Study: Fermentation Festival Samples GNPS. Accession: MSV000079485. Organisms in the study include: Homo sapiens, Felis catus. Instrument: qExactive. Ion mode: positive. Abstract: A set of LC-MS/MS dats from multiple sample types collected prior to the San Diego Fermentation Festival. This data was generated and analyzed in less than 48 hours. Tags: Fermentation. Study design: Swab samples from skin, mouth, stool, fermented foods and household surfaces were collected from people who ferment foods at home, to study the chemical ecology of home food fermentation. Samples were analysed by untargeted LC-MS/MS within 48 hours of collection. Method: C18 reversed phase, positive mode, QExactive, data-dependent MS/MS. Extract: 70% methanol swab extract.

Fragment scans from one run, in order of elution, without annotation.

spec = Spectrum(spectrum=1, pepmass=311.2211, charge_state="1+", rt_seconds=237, Mz=[105.070,107.050,107.086,109.102,111.080,119.086,121.101,123.081,125.096,131.085,133.101,135.117,137.096,139.112,141.091,145.101,149.096,151.112,153.091,155.106,159.117,161.096,163.111,165.127,177.127,179.106,181.122,189.112,193.122,195.138,223.132,247.205,257.190,275.200,293.211,311.218], int=[119,98,208,357,81,149,160,117,340,94,172,109,147,446,79,98,184,331,105,240,122,95,340,155,203,96,80,85,111,157,138,84,118,450,1000,85])

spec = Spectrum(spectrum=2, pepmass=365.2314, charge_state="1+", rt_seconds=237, Mz=[105.070,107.049,107.086,109.065,109.101,111.081,119.085,121.101,123.081,125.096,127.112,131.085,133.101,135.080,143.085,145.101,147.080,147.117,149.096,153.091,155.106,157.101,159.080,159.117,161.096,163.111,167.106,175.112,177.090,179.107,193.122,195.100,221.154,273.184,347.183,365.231], int=[146,86,160,171,142,127,198,131,167,212,87,184,149,197,95,163,182,100,145,101,92,99,105,109,146,130,87,107,144,92,160,90,89,333,150,1000])

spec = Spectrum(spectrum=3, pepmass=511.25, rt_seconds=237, Mz=[105.070,107.086,109.065,109.101,121.101,123.080,125.059,125.096,135.080,135.116,137.095,141.090,145.100,147.080,147.116,149.096,153.091,155.106,161.096,163.111,165.090,167.071,183.101,189.111,189.126,205.121,209.117,211.093,229.073,245.137,267.120,323.146,449.247,493.268,511.248], int=[5,17,9,7,8,9,8,21,6,7,7,5,5,5,5,8,7,7,6,7,16,5,5,5,7,6,5,22,21,21,276,124,6,18,1000])

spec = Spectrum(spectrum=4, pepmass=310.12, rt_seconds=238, Mz=[100.022,116.017,118.032,166.956,179.987,184.967,194.126,197.998,223.019,274.187,292.198], int=[337,327,372,1000,11,17,15,20,15,13,27])

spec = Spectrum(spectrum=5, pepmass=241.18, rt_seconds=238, Mz=[105.070,107.086,109.065,109.101,111.081,113.060,113.096,119.086,121.101,123.081,125.060,125.096,127.075,135.117,137.096,139.111,141.091,143.107,145.101,149.096,149.133,153.090,163.148,167.107,177.127,181.123,181.158,194.943,195.137,195.174,199.169,205.122,217.959,223.096,223.131,223.168], int=[30,791,25,35,13,30,12,22,94,33,35,1000,14,14,26,29,13,185,11,24,11,14,26,10,12,57,43,93,48,11,28,23,73,31,52,34])

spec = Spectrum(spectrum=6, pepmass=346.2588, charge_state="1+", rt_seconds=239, Mz=[107.086,109.102,111.081,119.086,121.101,123.080,125.096,131.086,133.101,135.080,137.096,139.112,141.091,143.106,147.117,149.096,151.112,153.090,155.107,157.101,157.122,163.111,167.106,171.102,173.117,175.111,177.127,181.122,189.112,193.122,195.138,211.133,223.133,275.200,293.210,311.221], int=[109,162,114,69,98,204,273,68,91,58,60,155,186,74,94,99,84,103,93,68,154,238,57,68,75,161,85,57,172,699,119,1000,100,231,922,61])

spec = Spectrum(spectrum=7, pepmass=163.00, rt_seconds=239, Mz=[105.034,116.966,139.982], int=[130,195,1000])

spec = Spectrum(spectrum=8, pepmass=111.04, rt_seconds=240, Mz=[100.109,105.045], int=[428,1000])

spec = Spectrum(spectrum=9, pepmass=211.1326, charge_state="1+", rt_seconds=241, Mz=[105.034,105.070,107.050,107.086,109.065,109.101,111.044,111.081,113.060,119.086,121.065,121.101,123.081,123.117,125.096,127.075,129.070,131.085,133.065,133.101,135.117,137.096,142.078,145.101,147.080,147.117,149.059,149.096,151.112,153.091,157.101,165.127,175.112,175.148,193.122,211.133], int=[58,265,116,117,112,67,89,194,145,330,21,164,67,18,26,20,226,260,59,272,22,46,24,13,88,397,90,191,18,14,412,93,514,64,1000,478])

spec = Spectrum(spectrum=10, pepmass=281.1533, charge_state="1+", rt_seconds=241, Mz=[105.070,107.049,109.029,117.070,119.086,121.065,123.044,129.070,130.078,131.049,131.086,133.065,135.081,143.085,145.065,147.080,159.081,161.096,163.075,171.117,173.096,175.111,183.080,185.096,187.112,197.059,199.075,207.081,211.075,213.091,221.096,225.091,239.106,263.141,263.168,281.150], int=[45,526,34,222,35,54,185,44,24,25,63,615,26,25,66,202,27,38,55,71,34,33,28,21,152,133,182,25,1000,242,33,325,189,52,23,376])

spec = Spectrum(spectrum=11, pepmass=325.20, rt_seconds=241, Mz=[107.086,109.065,109.102,111.080,119.086,121.065,121.101,123.081,125.096,131.086,133.101,135.080,135.117,137.096,145.101,149.096,151.075,151.112,153.091,155.106,161.096,163.112,165.090,167.106,191.107,193.122,203.107,205.122,209.117,211.094,243.174,261.185,271.170,289.180,307.189,325.198], int=[502,215,384,288,350,252,372,264,330,246,278,264,260,366,310,243,270,268,358,249,566,428,307,191,348,511,384,305,263,202,232,363,409,971,637,1000])

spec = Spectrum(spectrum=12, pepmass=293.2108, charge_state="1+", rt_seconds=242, Mz=[105.070,107.086,109.065,109.101,111.081,117.070,119.086,121.065,121.101,123.080,125.096,127.111,131.085,133.101,135.081,135.117,137.096,145.101,147.080,147.116,149.096,151.112,153.091,155.106,159.117,163.112,165.127,173.132,177.127,187.111,205.122,223.132,237.149,257.189,275.200,293.210], int=[60,129,49,80,43,35,83,35,75,89,58,41,77,91,46,70,64,103,47,56,164,469,71,46,77,209,100,35,105,156,52,157,35,54,238,1000])

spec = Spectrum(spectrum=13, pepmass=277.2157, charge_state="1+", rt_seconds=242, Mz=[105.070,107.086,109.065,109.101,111.080,119.086,121.101,123.081,123.117,125.096,131.086,133.101,135.080,135.117,145.101,147.117,149.096,149.132,151.111,157.101,161.096,161.132,163.112,163.148,171.117,175.112,175.148,185.132,207.138,213.127,221.154,231.174,235.168,241.195,259.205,277.216], int=[186,470,96,278,103,223,445,131,97,96,115,292,94,622,175,296,132,400,102,112,136,209,109,103,141,107,131,106,117,108,106,118,112,103,169,1000])

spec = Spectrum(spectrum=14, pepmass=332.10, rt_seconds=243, Mz=[105.034,106.037,107.086,109.065,109.101,111.081,113.096,121.028,121.101,122.004,122.032,122.105,123.081,125.096,135.080,139.076,139.111,140.014,149.060,150.063,153.091,155.106,165.055,166.058,177.029,181.086,189.111,195.039,199.096,201.969,233.090,278.220,279.195,291.070,296.230,296.259], int=[65,15,39,17,18,36,45,128,19,15,61,13,32,14,16,40,11,978,277,170,36,12,261,233,1000,14,11,13,13,16,13,21,15,74,19,21])

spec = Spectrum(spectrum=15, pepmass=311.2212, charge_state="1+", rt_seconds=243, Mz=[105.070,107.086,109.101,111.081,119.086,121.101,125.096,131.085,133.101,135.080,135.116,137.096,139.112,141.091,145.101,147.117,149.096,149.133,151.112,155.107,159.117,161.096,163.111,165.127,166.956,167.106,177.127,179.106,189.112,193.122,195.138,223.132,247.205,257.189,275.200,293.211], int=[87,212,335,87,149,123,342,100,160,87,122,190,386,98,103,103,145,87,391,215,124,110,338,113,150,90,197,96,117,121,155,169,110,117,466,1000])

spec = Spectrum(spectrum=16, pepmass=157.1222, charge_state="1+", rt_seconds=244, Mz=[101.060,102.027,111.081,111.117,115.076,115.112,115.964,121.101,126.955,129.070,139.076,139.112,142.078,142.897,157.122], int=[50,10,91,86,11,13,74,558,12,49,84,1000,43,10,959])

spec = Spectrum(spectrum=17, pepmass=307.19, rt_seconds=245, Mz=[105.070,107.086,109.065,109.101,111.080,119.086,121.065,121.101,123.080,125.096,127.112,131.085,133.101,135.080,135.116,137.096,145.101,149.096,151.111,159.117,161.096,163.075,163.111,165.090,173.096,179.106,191.106,193.122,205.121,209.116,243.173,253.158,261.184,271.168,289.179,307.188], int=[110,163,139,100,75,132,111,123,110,109,74,81,110,191,86,184,116,128,112,96,103,85,185,97,110,142,158,274,95,71,136,75,128,290,450,1000])

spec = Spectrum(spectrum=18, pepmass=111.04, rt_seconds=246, Mz=[111.044,111.081,111.107], int=[382,1000,37])

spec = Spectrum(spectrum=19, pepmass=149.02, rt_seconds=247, Mz=[105.034,107.049,107.086,121.029,121.039,121.065,121.101,130.966,131.049,131.086,149.023], int=[1000,13,86,91,13,12,45,13,24,15,641])

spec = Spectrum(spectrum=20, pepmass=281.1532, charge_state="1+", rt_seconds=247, Mz=[105.070,107.049,107.086,109.101,117.070,119.085,121.065,121.101,123.044,129.069,131.085,133.065,135.080,137.097,143.085,145.065,147.080,149.096,151.112,159.117,161.096,163.075,171.117,173.096,187.112,197.059,199.075,211.075,213.091,225.091,235.062,239.107,258.078,263.142,263.167,281.152], int=[62,599,32,24,226,74,67,29,279,55,99,761,26,25,23,56,266,23,24,24,31,34,88,60,157,117,218,1000,236,322,24,183,112,61,22,381])

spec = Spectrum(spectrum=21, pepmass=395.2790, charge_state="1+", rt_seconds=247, Mz=[105.070,107.086,109.065,109.101,119.086,121.101,123.081,125.096,127.076,127.112,133.101,135.080,137.096,141.091,145.101,147.117,149.096,151.112,153.091,155.106,159.116,161.096,163.111,165.127,173.132,183.138,189.127,191.143,193.159,207.137,209.117,209.153,221.153,277.216,359.258,377.270], int=[105,251,132,193,103,150,164,1000,115,484,172,148,133,93,115,165,196,190,113,293,105,105,165,279,178,117,249,181,220,159,108,204,210,94,129,104])

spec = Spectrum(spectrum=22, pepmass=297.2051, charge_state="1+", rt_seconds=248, Mz=[105.034,105.070,107.049,107.086,109.065,109.101,111.080,119.086,121.065,121.101,123.081,123.117,125.096,133.065,133.101,135.080,135.117,137.096,139.075,145.101,147.117,149.096,149.132,151.112,153.091,155.107,159.080,159.117,163.075,163.111,165.127,167.107,261.149,261.185,279.195,279.229], int=[294,336,672,875,359,1000,414,463,348,685,514,408,721,454,374,470,462,415,292,349,335,324,332,312,590,674,333,283,805,359,276,281,260,541,523,459])

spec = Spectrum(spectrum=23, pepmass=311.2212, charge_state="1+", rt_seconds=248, Mz=[105.070,107.086,109.101,111.081,119.086,121.101,123.080,125.096,127.112,131.085,133.101,135.080,135.117,137.096,139.112,141.091,145.101,147.116,149.096,149.132,151.112,155.106,159.116,161.096,163.111,165.127,167.106,177.127,179.106,195.138,223.133,229.194,247.205,257.190,275.200,293.210], int=[112,323,515,151,304,249,148,336,144,164,406,125,178,319,624,220,122,144,290,136,422,469,249,268,339,173,127,280,317,130,123,123,157,201,902,1000])

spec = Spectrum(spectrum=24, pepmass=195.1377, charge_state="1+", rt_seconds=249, Mz=[101.060,105.070,107.049,107.086,109.065,109.101,111.044,111.081,113.060,117.070,119.086,121.065,121.101,123.044,123.081,123.116,125.060,131.086,133.101,135.081,135.117,137.096,137.132,139.039,149.096,149.132,151.112,159.080,159.117,163.039,163.075,177.055,177.091,177.127,177.163,195.138], int=[76,98,45,423,75,110,21,118,43,208,64,129,361,22,105,62,55,195,474,211,613,72,59,53,108,426,126,32,445,55,58,27,183,324,423,1000])

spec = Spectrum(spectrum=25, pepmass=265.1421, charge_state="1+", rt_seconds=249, Mz=[101.060,105.070,107.086,109.065,109.102,119.085,121.065,121.101,123.081,123.117,125.060,131.085,133.101,135.080,135.117,137.096,145.101,147.080,147.117,149.095,151.112,159.117,163.075,163.112,165.091,177.091,177.127,187.112,191.107,205.122,207.102,219.138,229.122,247.132,247.169,265.142], int=[175,257,255,260,310,256,154,243,176,171,158,239,214,1000,160,162,187,191,124,243,124,157,134,137,356,310,165,431,131,384,157,132,194,575,218,385])

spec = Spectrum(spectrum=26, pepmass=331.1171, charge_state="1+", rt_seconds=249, Mz=[105.034,121.028,149.060,165.054], int=[123,354,784,1000])

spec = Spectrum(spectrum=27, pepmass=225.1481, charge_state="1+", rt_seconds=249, Mz=[105.034,105.070,107.086,109.065,109.101,111.081,119.086,121.101,123.080,123.117,125.060,125.096,127.076,133.101,137.059,137.096,139.075,147.080,147.116,149.096,151.075,155.107,161.096,161.132,165.090,165.127,167.107,179.107,179.143,184.093,189.127,189.164,193.098,207.102,207.138,225.146], int=[199,249,312,969,459,185,422,332,303,116,667,117,424,252,240,395,256,114,437,406,221,163,199,309,220,979,245,190,326,376,240,199,435,349,1000,590])

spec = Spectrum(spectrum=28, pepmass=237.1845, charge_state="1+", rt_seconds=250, Mz=[105.070,107.086,109.065,109.101,111.080,113.096,119.086,121.101,123.081,123.117,125.096,127.075,127.112,131.086,133.101,135.117,139.112,143.106,145.101,147.117,149.023,149.132,151.112,155.106,159.117,161.132,163.111,177.128,177.164,191.143,201.164,219.138,219.175,237.184], int=[108,182,203,160,20,14,76,89,46,132,117,51,713,38,405,23,53,116,216,66,19,19,1000,215,80,23,20,32,21,22,65,18,39,62])

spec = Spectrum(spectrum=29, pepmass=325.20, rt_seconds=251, Mz=[105.070,107.086,109.065,109.101,111.081,119.086,121.065,121.101,123.081,125.096,131.085,133.101,135.081,135.117,137.096,139.112,145.101,149.096,151.112,153.091,155.107,161.096,163.112,165.091,165.127,173.096,179.107,181.122,191.106,209.117,261.184,271.168,279.196,289.180,307.189,325.198], int=[269,568,362,739,253,297,284,397,479,527,264,443,443,247,517,279,331,281,346,338,387,260,460,245,350,316,253,297,486,379,501,366,279,890,663,1000])

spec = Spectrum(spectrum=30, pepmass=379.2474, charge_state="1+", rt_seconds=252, Mz=[105.070,107.086,109.065,109.101,119.086,121.065,121.101,123.081,125.060,125.096,127.112,133.101,135.080,135.117,137.096,145.101,147.116,149.096,149.132,153.091,155.106,159.117,161.132,163.111,165.090,165.127,167.106,173.132,181.122,183.137,187.148,191.107,209.117,343.226,361.237,379.246], int=[81,173,83,118,87,49,268,162,122,288,128,137,111,119,92,135,123,119,182,134,104,51,51,193,49,103,91,81,84,164,75,128,1000,86,100,522])
